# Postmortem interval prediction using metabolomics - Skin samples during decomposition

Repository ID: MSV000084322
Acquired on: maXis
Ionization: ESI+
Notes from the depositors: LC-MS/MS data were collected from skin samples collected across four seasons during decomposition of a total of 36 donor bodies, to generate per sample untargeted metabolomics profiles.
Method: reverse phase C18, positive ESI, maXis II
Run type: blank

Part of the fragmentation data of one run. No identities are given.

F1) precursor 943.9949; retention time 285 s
• (136.9178, 12)
• (207.1021, 10)
• (219.0788, 10)
• (244.0401, 15)
• (337.1008, 12)
• (365.1367, 18)
• (375.0071, 8)
• (454.9438, 12)
• (477.0357, 9)
• (495.0754, 9)
• (499.0691, 9)
• (545.9357, 9)
• (581.2764, 8)
• (585.1057, 9)
• (648.8699, 8)
• (673.2143, 7)
• (818.4149, 8)
• (943.9977, 100)

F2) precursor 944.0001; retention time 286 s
• (316.9084, 5)
• (316.9693, 9)
• (337.1097, 8)
• (485.0298, 5)
• (543.9406, 6)
• (573.9980, 7)
• (625.9540, 4)
• (633.0333, 5)
• (636.2990, 7)
• (649.2886, 7)
• (650.7565, 5)
• (662.3177, 5)
• (789.2710, 6)
• (835.5734, 11)
• (943.9881, 100)

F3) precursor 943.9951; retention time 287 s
• (206.9343, 12)
• (209.0774, 10)
• (247.1353, 12)
• (265.0131, 7)
• (288.3079, 8)
• (312.9632, 7)
• (337.1069, 8)
• (343.2137, 8)
• (533.8821, 10)
• (544.8082, 10)
• (602.9694, 11)
• (606.1887, 8)
• (626.4301, 9)
• (631.0617, 7)
• (639.2913, 7)
• (655.1088, 8)
• (816.9891, 7)
• (944.0059, 100)

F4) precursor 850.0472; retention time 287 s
• (153.0056, 17)
• (228.9014, 17)
• (237.9591, 14)
• (299.8797, 15)
• (339.9256, 17)
• (401.0902, 13)
• (464.0988, 13)
• (543.9532, 14)
• (544.9691, 12)
• (647.0869, 12)
• (786.9543, 12)
• (789.3674, 15)
• (807.8500, 13)
• (807.9881, 100)
• (808.1325, 17)
• (808.9708, 19)
• (847.8251, 16)
• (850.0551, 25)

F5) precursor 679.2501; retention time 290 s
• (253.0014, 1)
• (329.8348, 1)
• (336.8724, 1)
• (336.8885, 1)
• (337.0508, 6)
• (337.1038, 51)
• (337.2017, 2)
• (338.1042, 11)
• (340.1077, 2)
• (341.0771, 1)
• (363.2831, 1)
• (365.1330, 100)
• (366.0566, 2)
• (366.1337, 15)
• (367.1342, 3)
• (392.0869, 1)
• (467.0411, 1)
• (501.0512, 1)

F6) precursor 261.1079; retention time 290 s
• (233.0514, 14)
• (261.1097, 100)

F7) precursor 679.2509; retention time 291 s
• (188.9430, 1)
• (219.1247, 1)
• (231.0568, 1)
• (243.0831, 2)
• (265.0688, 1)
• (307.0463, 1)
• (327.9120, 1)
• (337.1066, 61)
• (338.1075, 13)
• (339.0670, 2)
• (355.0908, 1)
• (365.1337, 100)
• (366.0325, 1)
• (366.0697, 2)
• (366.1351, 23)
• (367.0500, 2)
• (367.1345, 2)
• (368.1421, 2)

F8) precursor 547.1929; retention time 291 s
• (210.0129, 5)
• (233.0779, 13)
• (233.9805, 4)
• (267.0595, 4)
• (284.9985, 5)
• (321.9224, 4)
• (336.9744, 6)
• (337.0182, 7)
• (337.1043, 100)
• (338.1074, 31)
• (339.0860, 3)
• (339.1136, 4)
• (339.9461, 5)
• (341.8949, 3)
• (362.0523, 4)
• (406.9626, 4)
• (433.1180, 3)
• (526.9969, 6)

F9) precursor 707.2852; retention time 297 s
• (136.0687, 5)
• (225.0943, 4)
• (295.9898, 4)
• (337.0529, 5)
• (337.0848, 12)
• (358.9396, 6)
• (364.9934, 6)
• (365.1358, 100)
• (365.9855, 4)
• (366.0313, 6)
• (366.0826, 4)
• (366.1432, 42)
• (399.0840, 4)
• (406.9396, 5)
• (426.2674, 6)
• (556.9530, 3)
• (602.2872, 4)
• (607.3105, 4)

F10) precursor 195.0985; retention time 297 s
• (118.9301, 14)
• (133.0788, 10)
• (170.9498, 19)
• (195.1003, 100)

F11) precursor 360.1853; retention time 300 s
• (136.0108, 18)
• (146.0273, 9)
• (149.0635, 19)
• (163.0152, 12)
• (163.0533, 9)
• (163.0766, 100)
• (164.0819, 8)
• (194.9529, 10)
• (256.0051, 11)
• (299.2722, 10)
• (301.1112, 10)
• (313.2008, 4)
• (321.1574, 14)
• (342.1013, 11)
• (358.1750, 12)

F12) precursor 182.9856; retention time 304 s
• (95.0854, 12)
• (105.0310, 11)
• (120.9589, 12)
• (141.9544, 23)
• (158.9005, 5)
• (159.9677, 100)
• (161.1080, 18)
• (165.0663, 12)
• (165.1135, 5)
• (167.0697, 10)

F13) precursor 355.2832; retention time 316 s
• (223.0310, 13)
• (233.0481, 7)
• (233.0763, 14)
• (259.0846, 9)
• (267.0575, 9)
• (275.1407, 15)
• (278.0814, 15)
• (286.1115, 12)
• (286.1772, 13)
• (333.8133, 12)
• (355.2792, 100)

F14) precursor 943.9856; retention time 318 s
• (221.0753, 11)
• (337.0979, 9)
• (338.0753, 8)
• (372.0610, 9)
• (420.8473, 11)
• (483.0351, 12)
• (494.9479, 9)
• (552.2685, 7)
• (553.8314, 8)
• (554.7712, 12)
• (605.0112, 11)
• (610.9589, 8)
• (678.9673, 9)
• (766.1135, 8)
• (882.0153, 9)
• (900.0229, 7)
• (905.0367, 9)
• (943.9868, 100)

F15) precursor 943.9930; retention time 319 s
• (285.1298, 8)
• (296.9132, 7)
• (437.0270, 10)
• (442.9027, 5)
• (450.8663, 7)
• (487.0323, 7)
• (501.2919, 8)
• (603.2460, 8)
• (609.1431, 6)
• (627.0894, 7)
• (652.9202, 14)
• (666.5426, 13)
• (673.0757, 5)
• (698.9703, 6)
• (881.9962, 11)
• (900.9504, 8)
• (940.9374, 5)
• (943.9949, 100)

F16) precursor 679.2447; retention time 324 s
• (204.0220, 1)
• (250.0962, 1)
• (319.1940, 1)
• (336.9704, 2)
• (337.0026, 4)
• (337.0999, 56)
• (338.1045, 11)
• (364.7783, 2)
• (364.8673, 2)
• (365.0121, 2)
• (365.0510, 4)
• (365.1332, 100)
• (366.0079, 2)
• (366.0656, 3)
• (366.1396, 27)
• (367.1315, 4)
• (413.1146, 1)
• (496.8777, 2)

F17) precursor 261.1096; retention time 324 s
• (152.0996, 35)
• (183.1359, 88)
• (243.1192, 100)
• (243.1965, 56)
• (257.1954, 37)
• (259.2831, 33)

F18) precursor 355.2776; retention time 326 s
• (105.0388, 18)
• (255.0543, 12)
• (303.1843, 8)
• (313.2960, 10)
• (331.2570, 5)
• (337.2593, 8)
• (349.3091, 14)
• (353.2743, 14)
• (355.2737, 100)

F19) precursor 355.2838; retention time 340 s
• (93.0704, 22)
• (163.0832, 24)
• (174.0151, 15)
• (287.1548, 18)
• (293.0190, 15)
• (295.2858, 3)
• (303.1601, 16)
• (303.1883, 12)
• (333.2853, 13)
• (353.0779, 12)
• (353.1014, 14)
• (353.2747, 5)
• (355.2792, 100)

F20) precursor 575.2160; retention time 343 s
• (195.1163, 17)
• (233.0819, 11)
• (261.1093, 39)
• (262.1115, 25)
• (264.1671, 12)
• (309.0821, 11)
• (329.1657, 12)
• (337.0671, 9)
• (337.1042, 100)
• (338.1101, 15)
• (339.2007, 11)
• (354.0877, 11)
• (365.0997, 33)
• (365.1443, 95)
• (366.0917, 9)
• (366.1413, 13)
• (371.0707, 15)
• (559.1032, 10)

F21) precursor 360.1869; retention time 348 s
• (106.0396, 17)
• (163.0207, 15)
• (163.0750, 100)
• (164.0809, 23)
• (279.1300, 15)
• (316.8929, 12)
• (339.2378, 15)
• (354.1050, 15)
• (355.2225, 11)
• (357.2088, 13)
• (358.2196, 16)

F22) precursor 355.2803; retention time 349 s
• (211.0600, 5)
• (259.0593, 14)
• (331.0538, 12)
• (331.2495, 18)
• (332.2853, 15)
• (353.1080, 18)
• (355.2765, 100)

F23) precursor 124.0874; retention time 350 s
• (124.0657, 18)
• (124.0842, 100)

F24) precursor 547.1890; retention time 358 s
• (133.9729, 5)
• (135.8312, 5)
• (233.0628, 16)
• (233.0823, 24)
• (265.9850, 8)
• (269.0121, 4)
• (276.9726, 7)
• (337.1009, 100)
• (337.1757, 2)
• (338.1098, 24)
• (339.1202, 3)
• (341.0142, 6)
• (354.9224, 4)
• (401.2424, 4)
• (412.9380, 3)
• (413.8445, 3)
• (508.3198, 3)
• (519.1536, 4)

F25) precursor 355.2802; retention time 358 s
• (230.1540, 23)
• (331.3027, 18)
• (332.3459, 7)
• (353.0749, 39)
• (353.2721, 24)
• (355.2763, 100)

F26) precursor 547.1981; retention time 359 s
• (133.9623, 4)
• (197.0458, 4)
• (233.0783, 11)
• (234.0817, 4)
• (247.0884, 4)
• (336.0944, 2)
• (336.7589, 4)
• (337.0209, 7)
• (337.1036, 100)
• (338.0984, 14)
• (339.1133, 4)
• (342.8613, 3)
• (486.2477, 3)
• (490.1458, 2)
• (494.7713, 2)
• (511.0729, 3)
• (523.1375, 4)
• (544.9839, 3)

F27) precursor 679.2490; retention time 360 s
• (335.8329, 1)
• (337.1027, 49)
• (338.0493, 2)
• (338.1051, 15)
• (339.1227, 2)
• (365.0036, 1)
• (365.0409, 3)
• (365.1360, 100)
• (366.0860, 2)
• (366.1386, 21)
• (367.0588, 2)
• (367.1472, 2)
• (649.0912, 1)

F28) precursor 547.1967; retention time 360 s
• (232.9185, 7)
• (233.0829, 27)
• (234.0692, 5)
• (264.0912, 6)
• (336.9340, 10)
• (336.9952, 4)
• (337.0342, 9)
• (337.1006, 100)
• (338.1068, 21)
• (339.1106, 11)
• (367.1348, 5)
• (396.0092, 4)
• (396.3060, 3)
• (433.9387, 4)
• (482.0867, 4)
• (488.9441, 3)
• (526.9608, 7)
• (534.9451, 5)

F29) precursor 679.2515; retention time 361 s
• (120.0389, 1)
• (243.0945, 1)
• (336.9780, 2)
• (337.0113, 2)
• (337.1028, 57)
• (338.0346, 1)
• (338.0992, 12)
• (339.1209, 1)
• (343.1575, 1)
• (363.1202, 1)
• (365.0086, 2)
• (365.1349, 100)
• (366.0413, 1)
• (366.1377, 32)
• (367.1073, 1)
• (367.1454, 5)

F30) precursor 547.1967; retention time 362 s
• (151.9400, 6)
• (166.9360, 12)
• (233.0771, 22)
• (234.0684, 6)
• (248.7876, 5)
• (258.9704, 9)
• (337.1011, 100)
• (338.0998, 48)
• (339.0581, 10)
• (339.1316, 6)
• (353.0487, 6)
• (396.2148, 5)
• (408.0613, 7)
• (409.0250, 9)
• (411.9409, 5)
• (527.4821, 10)
• (529.1866, 6)
• (545.0191, 5)

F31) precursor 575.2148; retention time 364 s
• (215.0215, 13)
• (233.0717, 15)
• (254.9296, 12)
• (261.1087, 32)
• (261.1467, 13)
• (336.9198, 5)
• (337.1082, 100)
• (338.1415, 14)
• (339.2031, 7)
• (362.9690, 7)
• (365.0516, 22)
• (365.1313, 45)
• (366.0296, 9)
• (366.1140, 7)
• (368.0956, 9)
• (399.0374, 14)
• (560.2877, 13)
• (572.9467, 14)

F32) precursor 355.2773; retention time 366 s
• (149.0641, 100)
• (216.1379, 40)
• (313.0003, 35)
• (317.9821, 48)
• (331.3173, 66)
• (332.2708, 21)
• (349.9214, 16)
• (353.1571, 55)

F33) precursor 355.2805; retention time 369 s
• (96.0045, 10)
• (149.0647, 7)
• (150.0534, 9)
• (222.0561, 13)
• (239.0008, 7)
• (254.1362, 11)
• (313.3114, 13)
• (314.1938, 5)
• (331.2760, 9)
• (331.3033, 17)
• (340.1246, 3)
• (353.2428, 10)
• (355.2772, 100)

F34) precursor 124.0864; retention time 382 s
• (113.9590, 11)
• (124.0881, 100)

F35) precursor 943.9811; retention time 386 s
• (173.1100, 100)
• (277.2032, 22)
• (298.8930, 74)
• (327.1697, 40)
• (331.0716, 37)
• (334.0368, 55)
• (337.1055, 73)
• (338.2069, 51)
• (365.1465, 79)
• (405.1477, 37)
• (465.0000, 58)
• (468.0634, 48)
• (478.8033, 53)
• (552.1100, 37)
• (566.9771, 51)
• (602.9858, 40)
• (628.1520, 56)
• (631.0583, 55)

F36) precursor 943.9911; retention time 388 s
• (95.0147, 11)
• (181.0849, 12)
• (372.9622, 6)
• (389.0251, 10)
• (469.8154, 9)
• (485.1269, 9)
• (598.8242, 5)
• (599.9188, 6)
• (601.0084, 7)
• (668.5307, 8)
• (826.9199, 5)
• (845.1877, 5)
• (859.2817, 13)
• (943.9865, 100)

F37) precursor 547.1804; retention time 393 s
• (233.0546, 6)
• (233.0796, 20)
• (246.9250, 4)
• (319.2055, 4)
• (337.1038, 100)
• (338.1105, 17)
• (338.2776, 2)
• (339.1004, 3)
• (343.0907, 2)
• (363.0239, 2)
• (366.1366, 1)
• (371.0462, 4)
• (414.8220, 5)
• (511.1634, 4)
• (544.9965, 2)

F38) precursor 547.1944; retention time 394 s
• (115.9579, 11)
• (149.0590, 9)
• (232.9216, 6)
• (233.0478, 9)
• (233.0751, 25)
• (302.9890, 5)
• (321.9181, 4)
• (336.9650, 6)
• (337.0132, 8)
• (337.0573, 15)
• (337.1023, 100)
• (338.0807, 12)
• (338.1079, 20)
• (339.3987, 6)
• (357.8629, 5)
• (378.8703, 10)
• (489.3183, 5)
• (513.0520, 5)

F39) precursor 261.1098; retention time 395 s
• (245.2206, 100)

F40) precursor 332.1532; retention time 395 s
• (105.0265, 16)
• (149.0340, 11)
• (149.0617, 100)
• (259.2403, 15)
• (330.3420, 12)

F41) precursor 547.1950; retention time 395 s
• (151.9707, 6)
• (233.0820, 16)
• (233.9706, 5)
• (234.0873, 6)
• (236.7968, 4)
• (337.1035, 100)
• (337.7732, 2)
• (338.1123, 19)
• (339.1124, 3)
• (353.1812, 5)
• (411.8570, 3)
• (499.4679, 7)
• (503.2331, 5)
• (527.5126, 5)
• (545.0614, 3)

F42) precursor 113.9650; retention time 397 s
• (113.9698, 32)
• (114.0921, 100)

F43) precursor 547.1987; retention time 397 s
• (195.1368, 8)
• (200.9351, 9)
• (216.9557, 13)
• (229.9029, 8)
• (233.0826, 21)
• (246.8986, 8)
• (275.0009, 10)
• (286.8389, 8)
• (320.9427, 16)
• (337.1028, 100)
• (337.9523, 11)
• (338.0804, 12)
• (338.1101, 39)
• (367.1183, 7)
• (393.0470, 13)
• (394.1378, 10)
• (414.8751, 10)
• (440.0089, 10)

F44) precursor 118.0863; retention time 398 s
• (117.6914, 11)
• (118.0651, 17)
• (118.0871, 100)
• (118.1283, 4)
• (118.4264, 6)

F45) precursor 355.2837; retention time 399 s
• (93.0396, 13)
• (111.1191, 13)
• (142.1105, 4)
• (163.0671, 13)
• (207.0565, 13)
• (228.9702, 10)
• (253.2902, 13)
• (271.0321, 16)
• (285.2586, 13)
• (295.2721, 3)
• (313.2562, 13)
• (314.3018, 4)
• (331.2813, 10)
• (332.3030, 9)
• (347.1055, 6)
• (353.0381, 16)
• (355.2798, 100)

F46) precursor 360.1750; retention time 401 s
• (158.9716, 8)
• (163.0462, 9)
• (163.0774, 100)
• (164.0602, 8)
• (165.0778, 9)
• (188.0324, 11)
• (247.0777, 9)
• (255.1984, 8)
• (339.1572, 13)
• (342.2272, 6)
• (358.3444, 15)

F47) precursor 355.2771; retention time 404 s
• (90.9708, 15)
• (95.0087, 14)
• (149.0977, 19)
• (313.2921, 11)
• (331.3016, 35)
• (332.2661, 12)
• (332.2974, 19)
• (353.0896, 15)
• (353.1945, 11)
• (353.2743, 12)
• (355.2750, 100)

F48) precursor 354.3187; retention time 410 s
• (105.0325, 27)
• (161.1351, 18)
• (177.1339, 29)
• (216.9254, 14)
• (313.9645, 18)
• (314.2880, 36)
• (314.3087, 24)
• (325.0473, 22)
• (331.2350, 33)
• (331.2985, 100)
• (332.3344, 21)
• (349.3175, 49)

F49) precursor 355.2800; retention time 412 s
• (113.0792, 14)
• (147.0861, 21)
• (147.1034, 11)
• (162.0511, 14)
• (163.0704, 16)
• (222.0669, 16)
• (230.0936, 14)
• (237.2110, 14)
• (314.2990, 23)
• (331.2591, 12)
• (331.3100, 36)
• (332.2581, 12)
• (333.3026, 13)
• (337.2714, 12)
• (349.3065, 12)
• (353.0701, 11)
• (353.2746, 23)
• (355.2792, 100)

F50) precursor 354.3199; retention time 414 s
• (77.0046, 49)
• (117.0772, 46)
• (149.0469, 34)
• (197.1765, 46)
• (199.1448, 49)
• (233.0799, 34)
• (253.0231, 35)
• (266.2458, 44)
• (298.9338, 25)
• (304.1836, 39)
• (313.2975, 31)
• (331.2352, 40)
• (331.2911, 100)
• (332.2997, 24)
• (333.2639, 39)
• (337.2364, 32)
• (349.3120, 31)
• (354.3187, 65)

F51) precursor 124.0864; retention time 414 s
• (123.0585, 12)
• (124.0171, 9)
• (124.0327, 19)
• (124.0594, 9)
• (124.0864, 100)

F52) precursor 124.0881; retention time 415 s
• (95.3509, 9)
• (124.0883, 100)

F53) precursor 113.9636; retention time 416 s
• (90.9485, 100)

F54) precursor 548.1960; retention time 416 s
• (115.9611, 11)
• (133.9694, 8)
• (135.9985, 8)
• (229.9095, 12)
• (231.0641, 9)
• (233.0484, 13)
• (247.9398, 9)
• (247.9678, 8)
• (250.9066, 8)
• (292.9905, 7)
• (309.1681, 7)
• (324.9240, 8)
• (336.0848, 8)
• (337.1024, 100)
• (338.1063, 34)
• (524.9877, 10)
• (526.4973, 7)
• (545.9767, 9)

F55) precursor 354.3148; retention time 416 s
• (131.0846, 28)
• (135.0732, 29)
• (209.0003, 26)
• (247.2954, 11)
• (265.0801, 15)
• (287.0934, 17)
• (313.2906, 59)
• (314.1166, 14)
• (331.3037, 100)
• (332.3015, 14)
• (349.3286, 9)
• (354.3196, 27)

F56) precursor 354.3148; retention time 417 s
• (113.0736, 28)
• (115.0479, 25)
• (117.0715, 33)
• (195.0747, 43)
• (230.1465, 30)
• (233.0842, 24)
• (252.0233, 36)
• (260.9647, 29)
• (277.0296, 30)
• (295.2811, 27)
• (297.0080, 35)
• (331.2937, 100)
• (332.3125, 36)
• (350.3234, 66)
• (352.2308, 35)
• (352.2705, 35)
• (352.3170, 32)
• (354.3172, 61)

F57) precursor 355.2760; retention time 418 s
• (113.0661, 20)
• (117.0711, 23)
• (231.1552, 23)
• (239.2003, 16)
• (309.0005, 19)
• (319.1765, 18)
• (327.9135, 12)
• (331.3029, 21)
• (333.3055, 19)
• (353.0887, 8)
• (353.2828, 14)
• (355.2803, 100)

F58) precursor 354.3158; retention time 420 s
• (113.0658, 59)
• (117.0726, 63)
• (148.0866, 44)
• (163.1121, 53)
• (173.1296, 71)
• (230.1339, 35)
• (303.1926, 43)
• (313.2768, 47)
• (327.1725, 47)
• (331.0455, 55)
• (331.2558, 41)
• (331.2867, 99)
• (332.3073, 100)
• (352.1654, 53)

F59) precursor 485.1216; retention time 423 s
• (171.0109, 92)
• (173.0788, 90)
• (195.0304, 73)
• (224.8058, 63)
• (243.1877, 83)
• (281.0058, 65)
• (300.9653, 96)
• (302.0484, 77)
• (372.0081, 100)
• (373.9776, 56)
• (427.1071, 90)

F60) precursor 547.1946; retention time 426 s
• (166.1800, 10)
• (216.9187, 9)
• (230.9659, 4)
• (233.0108, 11)
• (233.0768, 8)
• (233.1138, 3)
• (283.2815, 15)
• (337.0052, 12)
• (337.0436, 12)
• (337.1035, 100)
• (338.0655, 10)
• (338.1123, 10)
• (340.0233, 4)
• (340.3549, 7)
• (370.9613, 14)
• (513.1210, 4)
• (545.3373, 10)
